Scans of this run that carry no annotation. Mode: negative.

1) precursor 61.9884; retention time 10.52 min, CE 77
m/z = 61.9885; 45.9935
Relative = 1000; 62

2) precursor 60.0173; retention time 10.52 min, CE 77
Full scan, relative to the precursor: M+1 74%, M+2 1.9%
m/z = 60.0173
Relative = 1000

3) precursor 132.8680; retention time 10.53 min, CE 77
m/z = 132.8681; 91.0614; 90.2311; 61.7731; 58.0411
Relative = 1000; 41; 39; 55; 38

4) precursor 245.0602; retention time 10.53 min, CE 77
m/z = 203.2023; 160.0822; 140.8815; 61.9886
Relative = 123; 1000; 127; 485

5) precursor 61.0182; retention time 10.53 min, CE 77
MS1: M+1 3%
m/z = 61.0182
Relative = 1000

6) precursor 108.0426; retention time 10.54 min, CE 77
m/z = 108.0426; 86.2282; 77.0286; 64.6668; 59.7042; 50.7265
Relative = 407; 190; 1000; 200; 189; 182

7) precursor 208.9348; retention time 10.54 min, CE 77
m/z = 185.1086; 176.8904; 162.1802; 157.0461; 149.9746; 148.8912; 133.0995; 130.9539; 124.1030; 117.8750; 113.9245; 93.9279; 88.0977; 79.0855; 66.0711; 64.9493; 59.9336; 54.9751
Relative = 672; 1000; 796; 736; 774; 679; 655; 632; 767; 792; 775; 726; 641; 704; 626; 650; 696; 733

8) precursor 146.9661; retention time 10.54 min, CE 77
m/z = 61.9885
Relative = 1000

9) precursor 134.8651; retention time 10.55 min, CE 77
m/z = 134.8656; 99.9262; 77.0243
Relative = 1000; 80; 43

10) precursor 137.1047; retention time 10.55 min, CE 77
m/z = 137.1046; 118.8576; 111.9262; 104.0052
Relative = 1000; 86; 108; 99

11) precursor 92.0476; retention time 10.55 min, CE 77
m/z = 92.0474; 80.1636; 65.0147; 61.7814; 61.4615; 56.5372; 41.6889
Relative = 1000; 195; 226; 161; 169; 169; 150

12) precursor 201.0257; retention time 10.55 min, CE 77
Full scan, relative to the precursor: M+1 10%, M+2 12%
m/z = 201.0267; 157.0361; 59.0139
Relative = 58; 70; 1000

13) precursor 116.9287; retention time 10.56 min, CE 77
m/z = 116.9288; 114.6885; 101.7704; 99.9260; 61.6325; 50.8596
Relative = 1000; 23; 21; 357; 22; 25

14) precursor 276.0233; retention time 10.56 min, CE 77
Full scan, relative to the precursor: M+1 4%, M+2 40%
m/z = 185.0261; 171.0090; 168.9920; 112.9573
Relative = 389; 1000; 643; 433

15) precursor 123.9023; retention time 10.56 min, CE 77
m/z = 123.9024; 86.1642; 81.8751; 81.1179; 77.6377; 65.9571; 63.4562; 62.5693; 61.3391
Relative = 1000; 65; 73; 65; 74; 61; 69; 70; 66

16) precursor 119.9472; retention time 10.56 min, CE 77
m/z = 70.9092; 61.9885; 40.7732
Relative = 79; 1000; 83

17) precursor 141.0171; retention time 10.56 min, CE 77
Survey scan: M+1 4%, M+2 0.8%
m/z = 59.0140
Relative = 1000

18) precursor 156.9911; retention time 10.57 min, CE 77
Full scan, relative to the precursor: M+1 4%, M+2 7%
m/z = 126.0981; 59.0139
Relative = 54; 1000

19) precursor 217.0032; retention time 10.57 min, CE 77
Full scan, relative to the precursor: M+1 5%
m/z = 217.0033; 174.9923; 59.0139
Relative = 70; 283; 1000

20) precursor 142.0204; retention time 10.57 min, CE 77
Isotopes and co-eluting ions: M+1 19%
m/z = 121.9738; 102.9176; 60.0173; 59.0139; 45.0442
Relative = 62; 66; 1000; 938; 74

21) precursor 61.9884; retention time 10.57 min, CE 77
m/z = 61.9885; 45.9935
Relative = 1000; 64

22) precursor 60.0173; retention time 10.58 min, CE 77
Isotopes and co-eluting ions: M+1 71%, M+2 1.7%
m/z = 60.0173
Relative = 1000

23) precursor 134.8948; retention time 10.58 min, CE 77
m/z = 134.8949; 99.9264; 61.9480; 61.0776; 47.0154
Relative = 1000; 136; 77; 65; 60

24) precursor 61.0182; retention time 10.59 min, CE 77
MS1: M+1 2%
m/z = 61.0182
Relative = 1000

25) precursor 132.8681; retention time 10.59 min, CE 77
m/z = 132.8682; 51.6318; 50.6221; 44.9564; 40.8943
Relative = 1000; 33; 36; 38; 37

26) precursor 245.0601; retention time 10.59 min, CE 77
m/z = 160.0825; 125.1159; 99.9387; 61.9884
Relative = 1000; 209; 180; 398

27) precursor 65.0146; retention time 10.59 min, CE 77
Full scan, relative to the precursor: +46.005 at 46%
m/z = 65.0147; 42.1423
Relative = 1000; 57

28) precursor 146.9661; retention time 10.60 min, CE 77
m/z = 61.9885
Relative = 1000

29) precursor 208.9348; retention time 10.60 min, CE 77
m/z = 112.6779; 76.4849; 61.4319; 54.4765; 50.2127
Relative = 827; 766; 1000; 837; 791

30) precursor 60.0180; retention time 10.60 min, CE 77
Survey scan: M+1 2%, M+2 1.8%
m/z = 60.0173
Relative = 1000

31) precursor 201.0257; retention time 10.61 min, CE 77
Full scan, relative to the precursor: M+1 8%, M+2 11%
m/z = 157.0361; 59.0139
Relative = 49; 1000

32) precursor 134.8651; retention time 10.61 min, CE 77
m/z = 134.8657; 106.1955; 99.9261; 80.1845; 54.3360; 46.7750; 42.4251
Relative = 1000; 44; 119; 45; 44; 40; 49

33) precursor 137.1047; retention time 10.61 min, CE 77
m/z = 137.1051; 99.9265
Relative = 1000; 111

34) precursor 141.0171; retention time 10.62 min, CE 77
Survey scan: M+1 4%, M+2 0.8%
m/z = 59.0139
Relative = 1000

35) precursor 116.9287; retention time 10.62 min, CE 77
m/z = 116.9287; 105.3862; 99.9258; 94.1493; 90.4966; 65.4782; 55.3540; 41.8447
Relative = 1000; 28; 348; 33; 29; 30; 29; 29

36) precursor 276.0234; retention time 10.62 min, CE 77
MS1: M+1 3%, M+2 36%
m/z = 245.2433; 229.0135; 226.9984; 197.0002; 187.2182; 187.0029; 185.0258; 171.0094; 168.9938
Relative = 265; 467; 340; 283; 275; 385; 488; 833; 1000

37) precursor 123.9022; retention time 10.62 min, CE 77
m/z = 123.9023; 93.3324; 69.6199; 55.8275; 51.3758; 46.6559
Relative = 1000; 60; 81; 55; 61; 67

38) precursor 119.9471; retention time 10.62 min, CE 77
m/z = 104.6424; 94.8233; 69.7490; 69.6422; 67.0387; 61.9884; 59.5252
Relative = 79; 90; 84; 84; 75; 1000; 79

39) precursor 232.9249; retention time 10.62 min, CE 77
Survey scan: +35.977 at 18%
m/z = 232.9261; 214.9147; 154.9478
Relative = 389; 1000; 205

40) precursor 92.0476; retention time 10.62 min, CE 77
m/z = 92.0476; 80.6885; 47.8439; 41.3130
Relative = 1000; 164; 147; 168

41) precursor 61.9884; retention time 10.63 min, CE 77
m/z = 61.9885; 45.9935
Relative = 1000; 69

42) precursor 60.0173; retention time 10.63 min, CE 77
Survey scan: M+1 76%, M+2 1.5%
m/z = 60.0173
Relative = 1000

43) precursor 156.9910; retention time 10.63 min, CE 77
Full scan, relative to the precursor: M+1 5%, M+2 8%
m/z = 130.4108; 68.5733; 59.0139; 55.5692
Relative = 56; 60; 1000; 62

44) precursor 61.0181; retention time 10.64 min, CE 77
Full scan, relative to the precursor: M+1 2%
m/z = 61.0182
Relative = 1000

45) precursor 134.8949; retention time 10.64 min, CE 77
m/z = 134.8947; 113.3766; 99.9265; 87.7368; 51.4868
Relative = 1000; 55; 80; 76; 50

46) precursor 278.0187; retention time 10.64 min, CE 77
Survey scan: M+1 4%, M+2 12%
m/z = 269.7290; 204.1859; 173.0049; 170.9897
Relative = 603; 674; 1000; 855

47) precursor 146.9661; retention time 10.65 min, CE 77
m/z = 61.9885
Relative = 1000

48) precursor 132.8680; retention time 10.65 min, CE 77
m/z = 132.8681; 90.1981; 80.7851; 63.1406; 50.5401; 50.2396; 47.5088; 45.6037; 41.6701; 41.2996
Relative = 1000; 37; 43; 40; 41; 37; 41; 43; 35; 42

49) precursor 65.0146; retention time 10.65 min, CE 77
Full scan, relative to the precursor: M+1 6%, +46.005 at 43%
m/z = 65.0147; 51.2936
Relative = 1000; 49

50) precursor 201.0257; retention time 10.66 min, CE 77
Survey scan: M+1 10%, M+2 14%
m/z = 201.0258; 157.0362; 59.0139
Relative = 64; 62; 1000

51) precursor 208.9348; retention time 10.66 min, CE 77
m/z = 126.9403; 122.8456; 97.4081; 83.5250; 49.9417
Relative = 865; 871; 1000; 818; 860

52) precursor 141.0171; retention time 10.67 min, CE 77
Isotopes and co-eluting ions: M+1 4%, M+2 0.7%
m/z = 59.0139
Relative = 1000

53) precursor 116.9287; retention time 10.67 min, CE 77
m/z = 116.9287; 99.9259; 73.0296; 40.1773
Relative = 1000; 281; 40; 27

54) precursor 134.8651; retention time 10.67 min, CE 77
m/z = 134.8656; 123.0743; 99.9261; 69.0376; 51.9643
Relative = 1000; 34; 81; 38; 33

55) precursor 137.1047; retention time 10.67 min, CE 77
m/z = 137.1046; 102.0619; 98.0473; 94.9812
Relative = 1000; 120; 119; 157

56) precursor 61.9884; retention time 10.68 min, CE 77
m/z = 61.9885; 45.9935
Relative = 1000; 69

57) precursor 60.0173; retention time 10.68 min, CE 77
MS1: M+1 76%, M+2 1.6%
m/z = 60.0173
Relative = 1000

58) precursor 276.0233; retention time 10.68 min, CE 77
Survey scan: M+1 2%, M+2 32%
m/z = 229.0129; 197.0004; 185.0246; 171.0093; 168.9937; 98.0629; 83.0360
Relative = 404; 233; 363; 1000; 603; 225; 180

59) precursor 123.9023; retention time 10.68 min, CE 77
m/z = 123.9022; 87.4935; 79.1841; 77.2439; 68.8110; 66.0722; 62.2912; 61.8589
Relative = 1000; 87; 104; 77; 78; 73; 77; 78

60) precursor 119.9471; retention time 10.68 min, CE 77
m/z = 95.8089; 61.9885; 55.6516; 51.5007; 48.6660
Relative = 87; 1000; 77; 80; 91

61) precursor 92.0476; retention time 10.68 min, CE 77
m/z = 92.0474; 65.0147
Relative = 1000; 312

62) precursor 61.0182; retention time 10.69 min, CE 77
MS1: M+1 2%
m/z = 61.0182
Relative = 1000

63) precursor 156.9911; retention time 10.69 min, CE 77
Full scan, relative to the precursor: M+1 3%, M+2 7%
m/z = 125.7898; 69.3509; 59.0140; 47.0038; 44.4477
Relative = 53; 50; 1000; 46; 58

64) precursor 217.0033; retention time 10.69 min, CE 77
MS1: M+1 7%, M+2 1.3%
m/z = 217.0038; 174.9929; 132.9829; 59.0139
Relative = 132; 288; 46; 1000

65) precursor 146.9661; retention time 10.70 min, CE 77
m/z = 61.9885
Relative = 1000

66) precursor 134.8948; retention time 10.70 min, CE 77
m/z = 134.8948; 117.0904; 99.9256; 52.0349
Relative = 1000; 45; 97; 44

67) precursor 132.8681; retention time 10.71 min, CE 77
m/z = 132.8681; 115.0035; 110.1402; 56.8949
Relative = 1000; 65; 43; 41

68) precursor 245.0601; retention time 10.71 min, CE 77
m/z = 231.9015; 199.8570; 160.0823; 105.8931; 104.9353; 98.0628; 89.0323; 61.9886
Relative = 198; 210; 1000; 196; 201; 258; 210; 570

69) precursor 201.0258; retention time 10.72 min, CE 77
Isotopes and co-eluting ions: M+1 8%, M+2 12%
m/z = 201.0255; 157.0364; 59.0140
Relative = 123; 63; 1000

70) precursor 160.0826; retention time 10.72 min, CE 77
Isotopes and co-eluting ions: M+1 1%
m/z = 160.0826; 143.0563; 115.0898; 113.0741; 98.0628; 85.0592; 84.0516; 74.0164; 70.0405; 48.9559
Relative = 1000; 353; 132; 63; 604; 101; 131; 100; 159; 69

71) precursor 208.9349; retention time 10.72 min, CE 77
m/z = 181.7949; 137.8434; 132.1225; 129.7907; 91.3026
Relative = 950; 881; 938; 875; 1000

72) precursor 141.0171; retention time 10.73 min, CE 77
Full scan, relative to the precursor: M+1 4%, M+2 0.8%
m/z = 59.0140
Relative = 1000

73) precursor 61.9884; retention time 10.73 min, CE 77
m/z = 61.9885; 45.9936
Relative = 1000; 80

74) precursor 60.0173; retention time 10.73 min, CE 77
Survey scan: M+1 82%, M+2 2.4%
m/z = 60.0173
Relative = 1000

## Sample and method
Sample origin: Escherichia coli
Acquired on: Thermo Orbitrap Exploris 240
Run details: dose: 4x MIC; strain: clinical isolate; material: bacterial cell pellet; time: 2 h
Data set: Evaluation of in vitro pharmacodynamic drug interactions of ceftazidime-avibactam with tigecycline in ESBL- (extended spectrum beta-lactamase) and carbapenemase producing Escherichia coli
